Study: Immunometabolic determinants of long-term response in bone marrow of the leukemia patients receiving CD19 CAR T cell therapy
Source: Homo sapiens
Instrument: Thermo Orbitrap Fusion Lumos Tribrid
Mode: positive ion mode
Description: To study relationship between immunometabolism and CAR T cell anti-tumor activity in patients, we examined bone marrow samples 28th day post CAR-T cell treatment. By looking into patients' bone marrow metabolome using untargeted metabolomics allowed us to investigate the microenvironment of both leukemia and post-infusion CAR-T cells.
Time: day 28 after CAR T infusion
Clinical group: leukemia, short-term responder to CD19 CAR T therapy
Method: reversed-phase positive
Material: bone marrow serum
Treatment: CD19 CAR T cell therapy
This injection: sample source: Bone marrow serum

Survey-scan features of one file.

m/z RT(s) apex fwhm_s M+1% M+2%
108.0524 251 1.0e6 7 - -
103.0542 251 9.9e5 5 - -
130.0079 251 9.4e5 3 - -
107.0491 251 8.5e5 6 - -
131.0492 251 2.4e6 5 - -
150.0631 251 1.9e6 7 12 -
188.0683 251 1.4e6 6 - -
115.9700 251 8.9e5 5 - -
149.0597 252 1.8e6 7 - -
137.9868 253 2.8e6 3 - -
131.0491 253 2.3e6 6 - -
142.0862 253 7.8e5 5 - -
138.9860 253 2.5e6 10 - -
125.9862 253 2.0e6 6 - -
113.9637 253 1.6e6 18 - -
126.1364 253 1.3e6 7 - -
126.9505 253 9.2e5 9 - -
126.0913 253 8.7e5 20 - -
117.9661 253 7.8e5 14 - -
141.9586 254 3.7e6 63 - -
130.0079 254 1.0e6 5 - -
166.0966 254 1.0e6 7 - -
209.0897 254 7.7e5 5 - -
125.9862 257 1.6e6 4 - -
130.0079 258 9.2e5 2 - -
167.0563 260 2.0e6 8 6 -
128.0192 260 7.7e5 14 - -
125.9862 262 1.6e6 2 - -
138.9860 263 2.5e6 5 - -
114.9710 263 1.1e6 12 - -
125.9862 265 1.8e6 6 - -
135.9453 266 1.2e6 18 - -
114.9710 266 1.2e6 5 - -
115.9700 266 9.0e5 33 - -
138.9860 267 2.4e6 6 - -
373.0985 268 3.9e6 65 - -
223.0638 268 1.9e6 94 - -
130.0079 269 1.1e6 8 - -
204.9279 269 9.9e5 85 - -
163.9403 269 8.9e5 70 - -
247.1289 269 8.6e5 8 - -
145.0495 269 7.7e5 7 - -
126.9505 270 1.1e6 16 - -
125.9862 271 1.6e6 9 - -
126.1364 271 1.1e6 43 - -
135.9454 274 1.2e6 13 - -
126.9505 274 1.1e6 7 - -
297.0827 274 1.0e6 178 - -
153.1274 274 9.6e5 58 - -
374.0990 275 9.7e5 43 - -
144.9611 277 1.8e6 72 - -
194.9435 277 1.0e6 75 - -
114.9710 280 1.2e6 9 - -
121.0841 280 9.5e5 8 - -
125.9862 284 1.6e6 9 - -
135.9453 286 9.9e5 4 - -
125.9862 288 1.6e6 3 - -
121.0841 288 7.9e5 16 - -
114.9711 290 9.4e5 21 - -
140.9820 292 2.4e6 40 - -
130.0079 292 1.1e6 5 - -
128.9507 292 1.1e6 47 - -
125.9862 293 1.6e6 5 - -
140.0163 295 1.1e6 3 11 -
130.0079 296 1.1e6 5 - -
140.0163 297 1.6e6 3 7 4
208.0427 297 9.2e5 6 10 -
130.0079 299 1.1e6 2 - -
125.9862 300 1.6e6 5 - -
248.0224 301 2.5e6 9 - -
123.0804 302 8.8e5 7 - -
137.9869 303 3.3e6 75 - -
113.9637 303 1.8e6 40 - -
217.9596 303 1.4e6 106 - -
211.0713 303 8.3e5 4 - -
130.9664 303 8.0e5 5 - -
138.9861 304 3.0e6 50 3 -
194.1176 304 8.9e5 18 - -
126.1364 305 1.2e6 20 - -
130.9664 306 8.0e5 4 - -
140.9820 306 2.5e6 7 - -
532.8575 306 2.1e6 2 - -
532.6569 306 1.6e6 2 - -
125.9862 306 1.5e6 8 - -
533.0583 306 1.4e6 2 - -
533.2584 306 8.1e5 2 - -
170.0447 308 2.3e6 4 7 -
130.0079 308 1.3e6 10 - -
151.0614 309 1.6e6 3 7 -
122.0964 310 8.3e5 2 - -
167.9770 312 4.7e6 247 3 -
113.9636 312 2.0e6 7 - -
128.9507 312 1.3e6 30 - -
453.1616 313 6.4e6 3 21 3
140.9820 313 2.2e6 7 9 -
477.8955 313 1.4e6 2 - -
573.2732 313 1.1e6 2 - -
573.4735 313 9.2e5 2 - -
477.7282 313 9.1e5 2 112 -
573.0725 313 7.7e5 2 - -
